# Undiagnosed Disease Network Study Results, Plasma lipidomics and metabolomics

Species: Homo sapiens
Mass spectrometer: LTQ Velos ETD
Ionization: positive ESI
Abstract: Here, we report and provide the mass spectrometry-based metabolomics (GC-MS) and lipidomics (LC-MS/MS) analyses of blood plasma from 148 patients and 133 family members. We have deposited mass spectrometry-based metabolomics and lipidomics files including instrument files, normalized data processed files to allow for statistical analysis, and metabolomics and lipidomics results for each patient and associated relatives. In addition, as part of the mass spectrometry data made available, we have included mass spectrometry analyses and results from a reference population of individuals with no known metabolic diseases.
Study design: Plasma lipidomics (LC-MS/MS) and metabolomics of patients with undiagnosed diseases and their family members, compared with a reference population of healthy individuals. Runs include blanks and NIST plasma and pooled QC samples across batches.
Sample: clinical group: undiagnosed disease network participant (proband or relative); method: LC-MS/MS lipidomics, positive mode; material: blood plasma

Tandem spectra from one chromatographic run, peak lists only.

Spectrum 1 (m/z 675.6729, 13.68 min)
BEGIN PEAKS
    184.0729/100
    338.3406/32
    185.0764/27
    186.0775/12
    321.3147/11
    303.3038/8
    97.1006/7
    114.0918/4
    111.1167/4
    143.0308/3
    170.1547/3
    125.0004/3
    100.0753/3
    163.1467/3
    396.0258/3
    128.1059/3
    107.0332/3
    611.7863/3
END PEAKS

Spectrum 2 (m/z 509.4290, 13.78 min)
BEGIN PEAKS
    356.2812/100
    154.1452/31
    478.3773/31
    357.3602/4
    491.3427/4
    123.1009/4
END PEAKS

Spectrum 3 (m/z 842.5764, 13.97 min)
BEGIN PEAKS
    757.5306/100
    783.5271/81
    824.6046/50
    762.5394/42
    784.4564/39
    184.1009/32
    486.1202/25
    806.7718/23
    816.6873/21
    722.5423/19
    696.9786/18
    833.2633/18
    782.3961/17
    522.2399/17
    810.7228/17
    657.7746/17
    759.7300/16
    621.4470/14
END PEAKS

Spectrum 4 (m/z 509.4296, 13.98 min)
BEGIN PEAKS
    356.2381/100
    478.3616/27
    154.1434/24
    357.3056/5
    491.4040/4
    123.1138/4
    479.3929/3
    492.4001/3
END PEAKS

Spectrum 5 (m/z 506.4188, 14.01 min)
BEGIN PEAKS
    419.1696/100
    488.3481/17
    489.2260/4
    448.1644/3
    146.9379/3
    471.1618/2
    212.9934/2
    420.9422/2
END PEAKS

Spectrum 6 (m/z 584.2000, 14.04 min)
BEGIN PEAKS
    237.0792/100
    239.0757/56
    238.0798/33
    313.0951/6
    311.0975/5
    312.0988/3
END PEAKS

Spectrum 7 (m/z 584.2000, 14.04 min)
BEGIN PEAKS
    535.0336/100
    237.0453/24
    239.0367/15
    238.0582/9
    373.0630/4
    533.6194/3
    313.0534/2
END PEAKS

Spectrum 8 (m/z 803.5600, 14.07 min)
BEGIN PEAKS
    219.1740/100
    220.1774/77
    221.1808/18
    184.0737/6
    203.1438/2
END PEAKS

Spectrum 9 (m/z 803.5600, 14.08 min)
BEGIN PEAKS
    219.1459/100
    220.1407/77
    786.4828/29
    221.1234/19
    785.7211/11
    730.2818/10
    203.1008/8
    204.2110/4
    784.6050/4
    561.1389/4
    729.1482/3
    562.1763/2
    504.8036/2
END PEAKS

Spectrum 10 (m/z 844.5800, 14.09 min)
BEGIN PEAKS
    785.4476/100
    626.3782/44
    726.5500/23
    808.4728/23
    810.8798/23
    407.8716/22
    826.8818/18
    728.3461/17
    727.1788/17
    513.1667/17
    724.7158/16
    827.5221/16
    783.3701/15
    762.6079/14
    520.6841/13
    667.8184/13
    668.4951/12
    562.2387/12
END PEAKS

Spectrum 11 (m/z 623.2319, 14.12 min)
BEGIN PEAKS
    313.2437/100
    337.2496/45
    565.0560/32
    605.0327/26
    239.1774/16
    245.1897/15
    145.0570/15
    169.0837/15
    253.2341/14
    199.0051/14
    165.0119/13
    533.3774/13
    269.1740/13
    367.4472/12
    140.9670/12
    301.3656/12
    563.4141/11
    507.0262/11
END PEAKS

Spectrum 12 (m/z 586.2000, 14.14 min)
BEGIN PEAKS
    239.0755/100
    237.0791/73
    238.0798/40
    240.0765/23
    241.0718/14
    313.0946/9
    314.0946/3
    315.0917/3
END PEAKS

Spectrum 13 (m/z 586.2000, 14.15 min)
BEGIN PEAKS
    537.0680/100
    239.0316/21
    536.2507/12
    237.0095/11
    238.0097/7
    240.0348/5
    241.0152/5
    375.0961/3
    313.0449/3
    373.0995/3
    535.1274/2
END PEAKS

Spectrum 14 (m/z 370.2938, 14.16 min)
BEGIN PEAKS
    123.0359/100
    370.2992/76
    154.0012/32
    199.1190/22
    241.1660/21
    81.0867/11
    151.9865/10
    339.2449/10
    217.1884/9
    98.1376/8
    311.2834/7
    135.1032/6
    274.2693/4
    243.2043/4
    297.0703/4
    352.3489/3
    233.2932/3
    149.1216/3
END PEAKS

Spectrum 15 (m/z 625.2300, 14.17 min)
BEGIN PEAKS
    563.2692/100
    534.5142/50
    564.3648/35
    387.1643/32
    607.4763/30
    341.2234/30
    608.5312/27
    337.2196/24
    194.9820/23
    566.4327/22
    141.0638/20
    338.1343/19
    313.1488/19
    184.0576/18
    501.3819/17
    565.1065/17
    128.8499/16
    200.0049/14
END PEAKS

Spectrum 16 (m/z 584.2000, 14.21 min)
BEGIN PEAKS
    237.0792/100
    239.0757/50
    238.0797/31
    311.0977/5
    313.0959/5
    312.0987/2
END PEAKS

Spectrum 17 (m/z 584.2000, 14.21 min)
BEGIN PEAKS
    535.0461/100
    237.0240/24
    239.0290/15
    238.0277/6
    373.0504/3
    313.0355/3
END PEAKS

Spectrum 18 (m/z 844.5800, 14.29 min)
BEGIN PEAKS
    724.5081/100
    785.3936/81
    826.4179/73
    784.4949/66
    502.4539/55
    759.2618/54
    762.6439/52
    623.4313/50
    786.2598/49
    406.1444/48
    184.0415/40
    264.1549/38
    808.2705/36
    705.1880/34
    706.3329/29
    568.1636/29
    787.4363/28
    798.1371/25
END PEAKS

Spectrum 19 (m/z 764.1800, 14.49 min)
BEGIN PEAKS
    746.9997/100
    657.0406/18
    729.1606/16
    745.8275/14
    713.0454/6
    656.3949/5
    625.1403/5
    704.4319/4
    715.1198/3
    655.3872/3
    731.1008/2
    728.4586/2
    747.9097/2
END PEAKS

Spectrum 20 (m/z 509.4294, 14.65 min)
BEGIN PEAKS
    356.2253/100
    154.0483/30
    478.3245/27
    357.2200/5
    491.4435/4
    479.3973/3
    450.9889/3
    123.0924/3
    492.4005/2
    490.7519/2
END PEAKS

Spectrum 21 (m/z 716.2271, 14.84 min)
BEGIN PEAKS
    355.0692/100
    237.0791/66
    341.0172/56
    281.0508/34
    359.0277/23
    429.0880/18
    285.0095/18
    266.9986/17
    223.0635/16
    299.0611/13
    149.0448/9
    371.0991/6
    225.0425/6
    221.0842/5
    147.0656/5
    207.0315/4
    415.0374/4
    311.0970/4
END PEAKS

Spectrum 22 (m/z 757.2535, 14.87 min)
BEGIN PEAKS
    698.4175/100
    535.0568/74
    739.6133/69
    697.4219/53
    539.7398/52
    669.0169/52
    740.5517/52
    615.5293/40
    738.8379/39
    457.3376/35
    584.4726/35
    599.0983/34
    711.5431/30
    693.4573/29
    607.4351/28
    659.3854/27
    493.3464/25
    683.2214/25
END PEAKS

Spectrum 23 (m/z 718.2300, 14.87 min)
BEGIN PEAKS
    355.0693/100
    357.0670/97
    237.0791/95
    356.0699/51
    343.0151/49
    341.0168/46
    184.0730/44
    239.0752/33
    281.0510/30
    361.0260/28
    238.0799/25
    223.0632/24
    342.0175/23
    359.0268/22
    285.0089/22
    283.0480/21
    149.0445/19
    266.9982/19
END PEAKS

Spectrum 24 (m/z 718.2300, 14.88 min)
BEGIN PEAKS
    668.9475/100
    431.0294/85
    683.0815/57
    429.0198/44
    447.0377/40
    430.0421/33
    445.0188/19
    355.0408/19
    357.0581/19
    373.0189/18
    371.0600/17
    446.0844/14
    653.0374/11
    372.1084/10
    355.9962/9
    184.1215/6
    297.0009/6
    223.0229/6
END PEAKS

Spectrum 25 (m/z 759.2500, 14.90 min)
BEGIN PEAKS
    184.0776/100
    520.2963/54
    741.5267/44
    700.6714/38
    618.5096/34
    617.7848/26
    501.2415/22
    521.3566/22
    502.7266/22
    635.4181/19
    674.9175/19
    503.3619/18
    716.3408/18
    742.5117/17
    698.6291/17
    654.9419/15
    430.8881/15
    740.3410/14
END PEAKS

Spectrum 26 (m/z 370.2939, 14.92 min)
BEGIN PEAKS
    123.0505/100
    370.2897/82
    154.0927/40
    199.0911/32
    217.1973/13
    339.3093/13
    98.1055/11
    81.1057/10
    95.0780/4
    135.0316/4
    312.9873/3
    162.1231/3
    287.2903/3
    175.2249/2
    310.3202/2
    123.8892/2
    260.2721/2
    172.1278/2
END PEAKS

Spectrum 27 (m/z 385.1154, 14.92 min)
BEGIN PEAKS
    281.0510/100
    297.0457/72
    385.1167/46
    299.0612/45
    163.0605/34
    149.0448/31
    147.0656/17
    181.0710/4
    237.0792/3
    167.0554/2
END PEAKS

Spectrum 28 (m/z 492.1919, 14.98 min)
BEGIN PEAKS
    237.0212/100
    385.1013/98
    474.3725/42
    475.0429/20
    447.0363/9
    473.4049/8
    310.9889/6
    371.0483/5
    402.9914/3
    443.1315/3
    280.1977/2
    392.7920/2
    406.2447/2
    191.1115/2
    352.2512/2
END PEAKS

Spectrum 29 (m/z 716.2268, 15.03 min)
BEGIN PEAKS
    355.0692/100
    184.0728/69
    237.0789/63
    341.0175/46
    281.0508/30
    285.0100/21
    359.0268/21
    299.0613/17
    266.9978/15
    223.0625/12
    429.0880/11
    149.0447/8
    147.0669/7
    133.0852/6
    371.1022/5
    221.0835/5
    468.4638/5
    94.1157/4
END PEAKS

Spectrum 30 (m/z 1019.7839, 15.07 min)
BEGIN PEAKS
    400.9217/100
    983.7158/94
    857.5773/55
    856.5811/40
    286.9901/36
    940.2463/26
    682.3193/25
    781.1834/24
    459.7805/24
    274.1679/23
    176.8056/22
    311.9103/21
    118.0896/20
END PEAKS

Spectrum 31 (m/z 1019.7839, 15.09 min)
BEGIN PEAKS
    983.6328/100
    857.4770/66
    959.2840/61
    934.4159/35
    858.5718/25
    879.4893/21
    400.9162/17
    736.2776/15
    1001.2421/13
    975.6782/13
    903.5599/12
    874.7514/12
    933.4247/11
    961.5879/11
    831.4494/10
    737.2098/10
    984.4926/10
    962.5573/9
END PEAKS

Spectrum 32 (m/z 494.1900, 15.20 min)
BEGIN PEAKS
    237.0792/100
    239.0757/79
    238.0797/36
    313.0934/3
    472.4977/2
    411.0812/2
    229.2817/2
    140.9087/2
    253.2193/2
    368.2765/2
END PEAKS

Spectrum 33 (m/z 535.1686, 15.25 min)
BEGIN PEAKS
    517.2470/100
    516.4255/64
    518.2832/52
    475.2594/30
    499.0219/27
    431.0505/22
    448.4162/15
    262.2128/15
    433.0351/13
    430.0988/12
    415.0117/11
    515.5652/11
    409.2117/11
    417.2834/9
    265.8189/9
    477.2527/8
    506.5880/7
    503.5471/7
END PEAKS

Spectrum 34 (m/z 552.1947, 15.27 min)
BEGIN PEAKS
    535.3196/100
    503.0668/70
    496.2203/41
    534.4186/27
    236.9382/21
    519.0901/20
    495.2758/19
    493.1302/14
    470.2932/12
    419.2939/12
    494.0548/10
    440.1410/9
    516.3475/8
    492.3992/8
    397.1318/8
    501.4940/7
    466.8227/6
    465.1730/5
END PEAKS

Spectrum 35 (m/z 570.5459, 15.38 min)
BEGIN PEAKS
    272.2046/100
    225.1037/43
    254.2205/21
    514.2026/18
    328.2396/12
    496.5257/11
    134.9833/11
    148.9380/8
    271.1941/8
    123.0046/7
    137.0270/5
    207.1768/5
    120.9546/5
    158.0655/4
    151.0938/4
    153.0149/4
    513.2039/3
    172.2175/3
END PEAKS

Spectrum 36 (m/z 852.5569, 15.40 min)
BEGIN PEAKS
    282.9376/100
    592.4529/32
    570.4962/31
    610.4200/9
    264.9411/2
END PEAKS

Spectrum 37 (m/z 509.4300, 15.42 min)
BEGIN PEAKS
    356.1893/100
    154.0364/31
    478.3079/29
    357.1738/6
    491.3720/4
    492.3734/3
    122.9957/3
    479.3147/2
    155.0665/2
END PEAKS

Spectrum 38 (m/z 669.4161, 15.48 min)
BEGIN PEAKS
    499.2392/100
    555.2994/63
    372.8822/33
    363.8535/31
    118.0646/29
    140.8882/28
    593.6014/28
    96.9462/28
    335.0742/28
    252.7458/26
    122.8305/26
    630.1508/24
END PEAKS

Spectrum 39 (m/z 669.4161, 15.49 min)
BEGIN PEAKS
    652.4351/100
    611.2830/82
    651.5369/77
    587.2019/57
    476.9489/48
    308.2950/39
    381.8246/36
    633.0903/29
    610.5023/29
    584.8942/29
    361.3176/28
    580.1137/28
    609.5508/27
    339.2449/26
    508.1869/25
    640.6103/17
    400.9354/16
    413.4116/14
END PEAKS

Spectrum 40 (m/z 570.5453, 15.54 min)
BEGIN PEAKS
    272.2606/100
    225.1284/51
    254.2445/19
    328.2705/15
    496.4331/10
    135.0500/10
    148.9752/7
    123.0535/7
    514.3508/7
    121.0245/6
    207.1410/6
    137.0884/6
    151.1380/5
    158.1769/4
    153.0455/3
    172.2030/3
    163.0891/3
    273.2208/3
END PEAKS

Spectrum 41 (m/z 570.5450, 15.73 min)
BEGIN PEAKS
    570.5533/100
    272.3154/95
    225.1734/46
    254.2910/18
    135.0443/14
    328.3473/14
    496.5740/11
    149.0263/8
    123.0352/6
    137.1102/6
    151.0769/5
    121.1343/5
    207.1923/4
    158.2003/4
    153.1943/4
    125.0706/3
    514.5836/2
    273.3395/2
END PEAKS

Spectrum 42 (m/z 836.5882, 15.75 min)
BEGIN PEAKS
    818.4448/100
    804.4780/94
    651.4158/75
    778.5352/57
    787.0192/27
    494.4961/25
    776.4283/24
    623.5995/19
    492.4166/19
    697.4736/18
    800.5383/16
    777.5635/16
    798.5312/15
    184.0481/14
    741.2402/12
    751.4419/12
    819.6083/10
    493.4836/10
END PEAKS

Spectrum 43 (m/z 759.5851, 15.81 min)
BEGIN PEAKS
    742.6301/100
    701.5505/99
    699.5987/83
    184.0775/67
    741.4143/66
    700.5568/65
    618.6105/31
    727.3808/31
    570.5550/27
    222.1000/22
    281.0361/22
    639.4349/21
    505.0743/20
    509.2436/19
    610.4711/19
    597.0303/18
    635.5597/18
    284.2600/18
END PEAKS

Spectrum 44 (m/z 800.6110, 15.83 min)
BEGIN PEAKS
    184.0731/100
    617.4524/67
    146.9816/22
    712.4864/20
    713.4890/20
    595.4710/13
    185.0763/11
    741.4462/8
    570.5369/7
    470.2543/4
    513.2356/3
    124.9995/3
    697.6329/3
    301.7540/3
    625.9040/2
    574.7594/2
END PEAKS

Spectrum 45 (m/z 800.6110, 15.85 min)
BEGIN PEAKS
    741.3726/100
    617.4398/13
    712.5349/13
    713.4985/11
    183.9407/11
    570.6285/6
    740.4541/5
    231.0036/5
    646.3487/4
    511.1530/3
    782.5543/3
    781.5259/2
    521.3181/2
    742.4260/2
    184.9093/2
END PEAKS

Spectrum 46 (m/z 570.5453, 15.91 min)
BEGIN PEAKS
    272.3219/100
    225.1841/50
    134.9990/14
    328.3414/11
    496.5134/11
    149.0879/7
    121.0178/7
    136.9258/6
    207.1863/4
    123.0609/4
    124.9856/3
    158.1123/3
    151.1623/3
    153.1053/3
    163.1895/2
    553.4362/2
    150.1552/2
END PEAKS

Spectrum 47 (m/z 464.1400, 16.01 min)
BEGIN PEAKS
    343.0150/100
    361.0251/50
    431.0861/33
    342.0173/17
    341.0166/17
    149.0448/16
    147.0652/9
    359.0278/9
    360.0295/8
    151.0411/5
    150.0439/3
    375.2150/3
    223.0637/3
    143.0518/3
    344.1218/3
    91.1081/3
    155.0836/3
    385.6763/3
END PEAKS

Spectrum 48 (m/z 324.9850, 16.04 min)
BEGIN PEAKS
    307.3722/100
    141.1602/86
    205.2336/82
    290.3573/81
    289.2913/67
    279.3231/65
    306.7424/47
    190.9195/42
    138.9886/24
    217.2113/16
    296.3043/16
END PEAKS

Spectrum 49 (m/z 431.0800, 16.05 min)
BEGIN PEAKS
    343.0152/100
    361.0259/47
    149.0447/37
    342.0179/32
    341.0177/22
    147.0655/19
    360.0288/16
    151.0413/11
    326.9834/11
    359.0283/11
    149.0623/6
    150.0436/5
    225.0427/4
    325.9857/4
    324.9862/3
    227.0386/3
    431.0853/3
    167.0554/2
END PEAKS

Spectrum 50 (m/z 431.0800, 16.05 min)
BEGIN PEAKS
    343.0246/100
    342.0346/23
    341.0178/18
    360.9939/10
    360.0888/3
END PEAKS

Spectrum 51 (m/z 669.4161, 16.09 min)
BEGIN PEAKS
    611.3574/100
    545.5667/5
    503.4177/5
    564.1385/4
    355.1285/4
    361.7505/4
    651.5394/3
    549.0501/3
    484.4216/3
    553.5013/3
    311.0162/3
    612.0818/3
    609.2551/2
END PEAKS

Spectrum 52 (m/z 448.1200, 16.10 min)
BEGIN PEAKS
    344.0156/100
    343.0157/48
    362.0260/43
    342.0197/23
    361.0268/21
    149.0450/19
    147.0652/11
    360.0290/10
    151.0416/9
    340.9987/8
    149.0625/7
    326.9820/7
    150.0439/6
    327.9845/6
    223.0636/3
    374.7791/3
    436.0519/3
    146.9961/3
END PEAKS

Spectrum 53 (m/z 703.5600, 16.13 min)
BEGIN PEAKS
    184.0047/100
    185.0001/31
    186.0174/10
    685.4758/9
    684.6213/2
END PEAKS

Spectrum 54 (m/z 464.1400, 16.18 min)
BEGIN PEAKS
    343.0140/100
    361.0258/50
    431.0868/31
    341.0125/25
    404.3194/21
    342.0135/15
    149.0446/13
    147.0648/10
    360.0213/8
    324.9689/8
    105.9790/8
    158.8165/7
    341.7184/7
    335.9801/6
    125.0077/5
END PEAKS

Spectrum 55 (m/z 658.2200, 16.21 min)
BEGIN PEAKS
    237.0793/100
    239.0759/43
    238.0800/32
    163.0604/7
    311.0978/5
    313.0951/5
    312.0987/2
END PEAKS

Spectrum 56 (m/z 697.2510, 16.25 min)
BEGIN PEAKS
    516.4095/100
    517.4628/77
    534.4290/54
    638.4138/53
    535.4788/33
    679.3966/15
    519.4861/10
    504.3341/7
    518.5009/6
    310.2896/5
    263.2110/5
    623.3345/4
    314.1018/3
    467.1670/3
    262.2052/3
    653.3228/3
    593.1518/2
    680.4558/2
END PEAKS

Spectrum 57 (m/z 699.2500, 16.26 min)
BEGIN PEAKS
    639.5066/100
    612.4444/25
    518.4564/24
    640.4287/13
    611.1613/11
    520.5429/10
    519.5898/9
    491.4230/9
    517.4776/8
    681.6190/6
    595.1791/6
    516.5689/6
    479.5123/6
    560.9597/6
    532.1382/6
    601.5144/5
    682.5875/4
    183.8640/4
END PEAKS

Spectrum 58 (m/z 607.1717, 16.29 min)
BEGIN PEAKS
    163.0603/100
    237.0791/54
    281.0508/31
    311.0975/23
    299.0611/15
    149.0447/15
    225.0427/14
    181.0708/13
    221.0840/10
    207.0321/9
    341.0172/7
    147.0654/6
    385.1173/4
    297.0459/4
    223.0272/4
    355.0695/4
    359.0280/3
    415.0356/3
END PEAKS

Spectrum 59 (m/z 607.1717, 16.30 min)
BEGIN PEAKS
    237.0017/100
    162.9670/92
    311.0105/71
    385.0227/69
    132.9316/8
    280.9829/4
    429.0124/4
    148.9494/4
    180.8650/4
    206.9904/4
    355.0039/3
    503.0604/2
    222.9419/2
END PEAKS

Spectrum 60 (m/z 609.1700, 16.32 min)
BEGIN PEAKS
    163.0603/100
    237.0791/42
    281.0509/20
    239.0756/18
    165.0568/17
    283.0479/15
    311.0978/13
    149.0446/13
    164.0599/11
    313.0950/11
    238.0801/11
    181.0710/11
    225.0425/10
    299.0628/9
    207.0313/8
    282.0519/6
    221.0845/6
    301.0591/6
END PEAKS

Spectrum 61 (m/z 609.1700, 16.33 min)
BEGIN PEAKS
    163.0002/100
    237.0674/72
    387.1007/62
    311.0872/51
    313.1679/48
    239.1082/44
    385.0598/33
    238.0805/26
    386.0966/21
    164.0204/20
    164.9929/20
    312.1150/17
    132.9795/9
    148.9093/8
    591.5672/4
    505.1516/4
    209.0366/3
    207.1003/3
END PEAKS

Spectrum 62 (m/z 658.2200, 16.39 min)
BEGIN PEAKS
    237.0790/100
    239.0754/42
    238.0796/30
    163.0602/7
    313.0952/5
    311.0975/5
    312.0977/3
END PEAKS

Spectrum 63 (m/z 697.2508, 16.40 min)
BEGIN PEAKS
    638.4318/100
    679.4310/60
    639.3502/47
    517.4664/46
    516.4176/44
    514.5372/33
    680.4530/30
    610.4711/20
    667.3377/20
    219.0552/15
    355.1460/14
    450.2694/14
    572.3636/12
    653.3663/11
    241.1272/10
    281.2665/10
    573.6132/9
    534.4125/9
END PEAKS

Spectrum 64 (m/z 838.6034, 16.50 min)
BEGIN PEAKS
    753.4531/100
    780.5108/34
    653.5148/10
    779.3754/9
    526.4605/5
    617.5122/5
    820.4210/4
    752.4949/3
    655.4022/3
    806.5953/3
    743.2036/2
    710.9570/2
    789.2369/2
    802.7023/2
END PEAKS

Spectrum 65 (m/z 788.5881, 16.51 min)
BEGIN PEAKS
    184.0729/100
    502.3285/4
    450.2890/3
    698.1592/2
    301.1960/2
    732.7703/2
    113.8512/2
    262.9742/2
    604.5070/2
    318.1232/2
    145.9371/2
END PEAKS

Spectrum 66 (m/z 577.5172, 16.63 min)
BEGIN PEAKS
    577.5093/100
    237.1974/38
    239.2443/15
    267.1687/13
    135.0611/12
    503.5347/10
    219.2078/9
    123.0562/8
    247.2898/7
    137.0734/6
    121.0814/6
    293.3264/6
    165.1278/5
    149.1378/5
    559.5305/4
    151.0560/4
    153.1534/3
    163.0530/3
END PEAKS

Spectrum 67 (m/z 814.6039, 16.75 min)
BEGIN PEAKS
    631.4699/100
    184.0731/49
    146.9815/46
    609.4885/21
    814.5920/17
    755.4641/13
    796.5741/4
    513.2447/3
    744.2646/3
    735.3149/3
    238.0282/3
    181.8743/3
    305.7913/2
    211.0445/2
    195.1459/2
    785.2516/2
    233.0261/2
    169.8066/2
END PEAKS

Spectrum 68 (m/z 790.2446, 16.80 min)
BEGIN PEAKS
    184.0731/100
    355.0692/59
    237.0791/37
    341.0172/28
    281.0507/24
    359.0279/13
    285.0096/11
    299.0611/10
    266.9988/10
    149.0446/8
    429.0879/7
    223.0634/7
    415.0363/5
    225.0424/4
    147.0652/3
    371.1005/3
    207.0321/3
    221.0842/3
END PEAKS

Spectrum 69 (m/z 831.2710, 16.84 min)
BEGIN PEAKS
    183.9976/100
    250.1837/11
    488.5156/11
    506.5114/11
    771.4560/9
    185.0616/7
    772.3850/6
    489.5611/5
    507.5101/4
END PEAKS

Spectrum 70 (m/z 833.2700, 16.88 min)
BEGIN PEAKS
    184.0224/100
    185.0943/29
    795.4405/22
    508.5560/17
    709.8714/17
    488.5466/14
    186.1630/12
    490.5858/11
    609.0769/9
    711.6965/9
    773.4680/8
    627.5914/7
    509.6100/7
    815.4832/7
    529.2782/5
    494.1857/4
    489.6750/4
    816.6919/4
END PEAKS

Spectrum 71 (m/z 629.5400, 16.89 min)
BEGIN PEAKS
    342.2773/100
    341.3020/67
    343.2559/38
    270.1876/6
    269.2070/5
    203.1025/4
    204.1363/3
    396.2914/2
    271.2550/2
    344.2141/2
END PEAKS

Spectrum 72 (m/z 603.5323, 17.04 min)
BEGIN PEAKS
    603.5260/100
    319.2827/80
    263.2597/66
    267.3297/31
    529.5060/22
    245.2337/18
    163.1243/14
    249.2778/14
    149.0897/12
    161.0759/12
    175.1699/11
    135.0318/11
    341.3995/10
    177.1238/9
    189.1357/9
    137.1072/9
    547.6547/9
    133.1147/8
END PEAKS

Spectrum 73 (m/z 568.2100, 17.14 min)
BEGIN PEAKS
    237.0792/100
    239.0757/56
    238.0797/32
END PEAKS

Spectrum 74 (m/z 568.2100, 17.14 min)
BEGIN PEAKS
    237.0722/100
    239.0716/69
    238.0797/44
    550.8958/11
    447.1686/9
    519.2212/7
    431.1050/4
    445.0616/2
END PEAKS
